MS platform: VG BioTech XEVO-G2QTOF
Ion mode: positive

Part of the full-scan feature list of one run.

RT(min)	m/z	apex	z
3.21	181.087	6.9e2	-
3.21	640.279	1.6e3	-
3.21	759.215	9.1e2	-
3.21	472.237	5.5e2	-
3.21	495.220	7.3e2	2
3.22	145.028	1.1e3	1
3.22	642.297	8.4e2	-
3.22	368.107	9.2e2	-
3.22	407.075	1.6e3	-
3.23	422.141	6.4e2	-
3.23	207.137	5.7e2	1
3.23	179.059	8.0e2	-
3.23	222.076	9.3e2	-
3.23	440.152	6.6e2	-
3.24	642.293	9.1e2	-
3.24	606.273	1.9e3	1
3.24	495.217	5.4e2	-
3.25	309.099	7.1e2	1
3.25	606.288	1.1e3	-
3.25	858.226	6.8e2	1
3.25	457.164	6.4e2	-
3.25	422.195	6.3e2	-
3.25	697.268	6.0e2	-
3.26	442.121	1.7e3	-
3.26	456.082	6.4e2	-
3.26	606.264	1.2e3	-
3.26	843.287	6.9e2	-
3.26	822.333	6.3e2	1
3.26	163.060	1.6e3	-
3.26	277.092	9.1e2	-
3.26	667.238	6.3e2	-
3.27	805.315	1.7e3	1
3.27	631.197	1.5e3	2
3.27	832.274	1.3e3	-
3.27	229.071	1.2e3	-
3.27	858.230	1.1e3	1
3.27	829.278	5.7e2	-
3.27	266.096	5.4e2	-
3.27	589.198	1.8e3	1
3.27	253.108	7.5e2	-
3.27	425.143	7.0e2	-
3.27	457.155	1.6e3	-
3.27	211.060	1.2e3	-
3.27	1033.347	1.0e3	2
3.27	174.076	9.8e2	-
3.27	443.115	9.2e2	-
3.27	223.060	8.6e2	-
3.27	843.266	6.8e2	-
3.27	833.772	5.7e2	-
3.27	217.073	5.6e2	-
3.27	133.049	1.9e3	-
3.27	241.071	1.5e3	-
3.27	430.119	6.3e2	-
3.28	145.050	1.8e3	-
3.28	247.082	1.4e3	-
3.28	115.039	1.3e3	-
3.28	277.089	9.8e2	-
3.28	264.125	7.7e2	-
3.28	937.357	7.4e2	1
3.28	175.076	6.0e2	-
3.28	565.215	9.2e2	-
3.28	449.222	7.7e2	-
3.28	667.244	7.5e2	1
3.28	193.050	5.9e2	-
3.28	127.039	1.6e3	-
3.28	205.086	9.3e2	-
3.28	859.230	8.7e2	-
3.28	832.774	8.3e2	2
3.28	271.117	7.9e2	-
3.28	209.154	7.1e2	-
3.28	833.290	5.6e2	-
3.28	217.069	6.1e2	-
3.28	428.152	6.0e2	-
3.28	536.196	5.7e2	-
3.28	199.060	5.6e2	-
3.29	85.028	7.8e2	-
3.29	757.209	6.3e2	-
3.29	91.054	6.3e2	-
3.29	631.693	8.1e2	2
3.29	449.230	5.5e2	-
3.29	1260.381	5.4e2	-
3.29	638.247	1.1e3	1
3.29	1028.473	5.5e2	-
3.29	625.303	5.5e2	-
3.29	456.072	1.5e3	-
3.29	140.073	5.4e2	-
3.30	326.142	1.3e3	1
3.30	805.301	7.2e2	-
3.30	1040.415	1.8e3	1
3.30	140.070	7.9e2	-
3.30	757.222	7.8e2	-
3.30	147.117	6.9e2	-
3.30	273.178	9.1e2	-
3.30	326.141	8.7e2	-
3.31	302.124	1.6e3	-
3.31	457.078	9.5e2	-
3.31	487.193	6.8e2	-
3.31	1041.446	6.0e2	-
3.31	631.189	5.6e2	-
3.31	206.082	9.4e2	-
3.31	421.182	7.3e2	-
3.31	422.195	5.6e2	-
3.31	365.139	6.0e2	-
3.31	359.172	6.0e2	-
3.32	620.254	1.6e3	1
3.32	639.254	8.5e2	-
3.32	182.081	1.9e3	-
3.32	590.280	7.2e2	1
3.32	273.181	1.4e3	-
3.32	1029.435	5.9e2	1
3.32	623.281	7.4e2	-
3.32	227.127	1.1e3	-
3.33	623.270	1.1e3	-
3.33	209.151	5.6e2	-
3.33	209.118	8.6e2	-
3.33	359.167	6.2e2	-
3.33	639.276	5.8e2	-
3.33	628.301	6.8e2	-
3.34	207.065	9.3e2	-
3.34	757.218	6.3e2	-
3.34	610.286	6.1e2	-
3.34	642.293	9.5e2	1
3.34	415.132	5.5e2	-
3.34	656.276	6.0e2	-
3.34	481.182	1.4e3	1
3.34	303.137	5.7e2	-
3.35	359.167	6.8e2	-
3.35	178.058	6.4e2	-
3.35	198.118	5.9e2	-
3.35	127.111	8.5e2	-
3.36	178.086	6.3e2	-
3.36	308.096	6.6e2	-
3.36	343.175	6.4e2	-
3.36	420.183	8.0e2	-
3.36	578.232	8.7e2	-
3.36	441.114	7.2e2	-
3.36	179.106	1.6e3	-
3.36	422.237	1.1e3	-
3.36	171.138	1.2e3	-
3.36	389.156	1.0e3	-
3.37	415.137	1.9e3	-
3.37	133.101	1.0e3	1
3.37	176.151	1.2e3	-
3.37	137.059	9.4e2	-
3.37	174.136	6.8e2	-
3.37	1026.437	9.4e2	-
3.37	1001.450	7.6e2	-
3.38	1000.457	1.7e3	-
3.38	627.291	1.1e3	-
3.38	365.134	8.2e2	-
3.38	1142.528	7.3e2	1
3.38	208.143	5.7e2	-
3.38	1013.493	1.1e3	-
3.38	627.279	7.8e2	-
3.39	389.161	7.6e2	-
3.39	1018.475	6.3e2	-
3.39	192.146	5.9e2	-
3.39	519.243	1.5e3	-
3.39	427.169	1.4e3	-
3.39	978.383	9.5e2	1
3.40	355.103	8.1e2	-
3.40	164.041	7.4e2	-
3.40	627.301	6.5e2	-
3.40	151.112	1.4e3	-
3.40	427.174	1.5e3	-
3.40	179.034	9.1e2	-
3.40	371.211	6.3e2	-
3.40	442.129	5.9e2	-
3.41	434.274	8.2e2	-
3.41	610.291	5.9e2	-
3.42	609.302	6.3e2	-
3.42	609.278	5.6e2	-
3.42	147.116	7.2e2	-
3.42	353.085	5.7e2	-
3.42	609.291	1.3e3	-
3.42	147.113	6.5e2	-
3.43	656.273	6.6e2	-
3.43	147.044	7.9e2	-
3.43	422.195	6.0e2	-
3.43	622.265	1.0e3	-
3.43	240.159	6.9e2	-
3.43	207.066	6.0e2	-
3.44	151.075	1.3e3	-
3.44	622.271	1.1e3	1
3.44	438.200	8.0e2	-
3.44	255.194	8.7e2	-
3.44	640.280	1.2e3	-
3.44	588.266	1.6e3	1
3.44	195.068	6.5e2	-
3.45	255.196	7.6e2	-
3.45	626.299	5.9e2	-
3.45	458.259	7.2e2	-
3.45	607.289	9.2e2	-
3.45	219.174	8.0e2	-
3.45	426.171	5.7e2	-
3.46	430.229	1.8e3	-
3.46	201.164	6.2e2	-
3.46	427.167	6.5e2	-
3.46	606.264	1.1e3	-
3.46	458.265	5.8e2	-
3.47	165.127	1.7e3	1
3.47	330.187	8.5e2	-
3.47	433.259	5.9e2	-
3.47	113.060	1.6e3	-
3.47	119.085	1.0e3	-
3.47	226.152	8.2e2	-
3.47	147.117	1.0e3	1
3.47	85.065	6.3e2	-
3.47	95.086	1.3e3	-
3.47	608.275	8.4e2	-
3.47	826.312	6.8e2	-
3.47	773.396	9.5e2	-
3.47	440.111	9.4e2	-
3.48	329.107	8.9e2	1
3.48	607.262	6.4e2	2
3.48	409.183	6.3e2	-
3.48	216.123	5.8e2	-
3.48	791.201	5.6e2	1
3.48	164.115	5.9e2	-
3.48	389.217	8.4e2	1
3.48	121.101	6.7e2	-
3.48	393.131	6.3e2	-
3.48	165.091	6.0e2	-
3.48	151.148	9.6e2	-
3.48	441.121	8.4e2	-
3.48	440.115	8.1e2	-
3.48	370.195	6.2e2	-
3.48	549.258	6.1e2	-
3.48	162.135	5.6e2	-
3.49	179.143	1.6e3	-
3.49	123.080	1.4e3	-
3.49	329.104	8.3e2	-
3.49	328.120	5.7e2	-
3.49	509.185	6.4e2	-
3.49	374.219	6.3e2	-
3.50	489.286	1.2e3	1
3.50	640.281	1.1e3	-
3.50	167.108	5.6e2	-
3.51	312.122	5.9e2	-
3.51	422.107	1.1e3	-
3.52	520.182	1.4e3	-
3.52	137.096	7.5e2	-
3.52	227.162	6.0e2	-
3.52	312.125	5.5e2	-
3.52	169.085	6.3e2	-
3.52	147.044	1.4e3	1
3.52	506.196	6.3e2	-
3.53	198.120	1.4e3	-
3.53	422.111	1.1e3	-
3.53	606.274	8.7e2	-
3.53	477.187	7.4e2	-
3.53	520.175	8.4e2	-
3.54	477.195	7.3e2	-
3.54	179.107	6.1e2	-
3.54	448.217	5.8e2	-
3.54	590.280	9.5e2	1
3.55	175.148	1.7e3	-
3.55	409.123	8.2e2	-
3.55	606.270	6.9e2	-
3.55	629.300	8.5e2	-
3.56	624.284	1.5e3	-
3.56	609.292	1.5e3	-
3.56	133.101	7.3e2	-
3.56	629.305	1.1e3	-
3.56	750.315	6.5e2	-
3.56	360.173	7.4e2	-
3.56	400.221	6.3e2	-
3.56	173.132	9.5e2	-
3.57	492.205	1.2e3	-
3.57	1072.438	1.3e3	1
3.57	237.185	9.1e2	-
3.57	421.148	8.6e2	-
3.58	145.049	7.6e2	-
3.58	400.214	5.6e2	-
3.58	259.080	8.7e2	1
3.58	241.070	5.5e2	-
3.58	115.039	9.3e2	-
3.58	163.060	6.2e2	-
3.59	487.106	6.9e2	-
3.59	464.176	1.8e3	-
3.59	375.165	1.4e3	-
3.59	622.272	6.8e2	-
3.59	127.038	9.2e2	-
3.59	307.128	8.1e2	1
3.60	97.028	8.9e2	-
3.60	235.099	7.1e2	-
3.60	486.109	1.3e3	1
3.60	681.295	9.2e2	1
3.60	205.086	1.9e3	-
3.60	640.278	1.9e3	-
3.60	211.133	5.6e2	-
3.60	469.129	1.1e3	1
3.60	922.332	8.5e2	-
3.61	641.283	8.5e2	-
3.61	235.096	7.8e2	-
3.61	121.027	7.0e2	-
3.61	155.106	6.4e2	-
3.61	197.115	6.4e2	-
3.61	642.293	1.0e3	1
3.61	209.151	6.5e2	-
3.61	227.163	5.8e2	-
3.61	419.165	5.5e2	-
3.61	224.164	6.4e2	-
3.62	940.276	6.5e2	-
3.62	520.181	1.7e3	-
3.62	438.194	8.7e2	-
3.62	237.183	5.7e2	-
3.62	492.203	1.2e3	-
3.62	409.124	9.3e2	-
3.62	387.204	6.1e2	-
3.63	191.143	1.6e3	1
3.63	255.194	1.2e3	-
3.63	399.237	9.0e2	-
3.63	339.107	1.1e3	-
3.63	219.176	7.7e2	-
3.63	237.187	6.5e2	-
3.64	195.064	7.6e2	-
3.64	209.154	7.1e2	-
3.64	624.280	8.9e2	-
3.64	622.269	8.7e2	1
3.64	219.174	1.6e3	-
3.64	772.356	1.5e3	1
3.64	201.163	1.2e3	1
3.64	175.148	1.1e3	-
3.64	223.132	7.1e2	-
3.64	133.102	6.7e2	-
3.65	501.169	7.1e2	-
3.67	706.270	7.9e2	-
3.67	506.216	6.8e2	-
3.67	307.128	1.2e3	-
3.67	317.030	1.2e3	1
3.67	181.086	9.5e2	-
3.67	624.283	1.2e3	-
3.67	626.286	8.5e2	-
3.68	734.332	6.4e2	-
3.68	235.174	7.2e2	-
3.68	626.305	1.3e3	-
3.68	158.958	7.1e2	-
3.69	626.295	8.8e2	-
3.69	235.177	8.7e2	-
3.69	181.088	6.6e2	-
3.70	610.300	1.5e3	-
3.70	592.292	9.9e2	-
3.70	625.288	5.4e2	-
3.70	502.186	7.6e2	-
3.70	435.202	6.6e2	-
3.70	462.233	8.5e2	-
3.70	387.201	7.8e2	-
3.71	626.304	7.3e2	-
3.71	181.122	5.7e2	-
3.71	216.123	8.2e2	-
3.72	519.198	1.1e3	-
3.72	225.147	9.2e2	-
3.72	456.134	6.7e2	-
3.72	592.299	6.2e2	-
3.72	537.209	7.6e2	-
3.73	375.154	7.0e2	-
3.73	501.169	5.6e2	-
3.73	158.961	9.9e2	-
3.73	434.193	9.2e2	-
3.73	624.291	6.0e2	-
3.73	168.067	5.6e2	-
3.74	592.280	5.5e2	-
3.74	389.214	6.6e2	-
3.74	219.148	1.7e3	1
3.74	933.268	1.0e3	-
3.74	519.194	8.8e2	-
3.75	387.197	8.1e2	1
3.75	387.202	1.0e3	1
3.75	933.260	1.0e3	-
3.75	449.107	8.2e2	-
3.75	441.257	6.0e2	-
3.76	448.107	1.2e3	-
3.76	224.163	1.6e3	1
3.76	817.330	7.0e2	-
3.76	414.164	6.3e2	-
3.76	435.162	6.0e2	-
3.76	401.158	5.5e2	-
3.76	139.076	5.9e2	-
3.76	448.104	1.5e3	-
3.76	435.148	1.1e3	-
3.76	815.833	8.3e2	-
3.76	428.156	6.1e2	-
3.77	620.245	1.5e3	-
3.77	818.326	6.1e2	-
3.77	428.148	1.1e3	1
3.77	933.280	7.1e2	-
3.77	422.151	6.1e2	-
3.77	215.127	9.1e2	-
3.77	690.277	8.7e2	-
3.77	253.143	1.6e3	-
3.77	245.136	1.2e3	-
3.77	217.070	9.7e2	-
3.77	843.296	6.2e2	-
3.77	813.342	5.5e2	-
3.78	921.416	1.7e3	-
3.78	528.237	1.3e3	1
3.78	391.122	1.0e3	-
3.78	1211.018	7.6e2	2
3.78	660.282	5.9e2	-
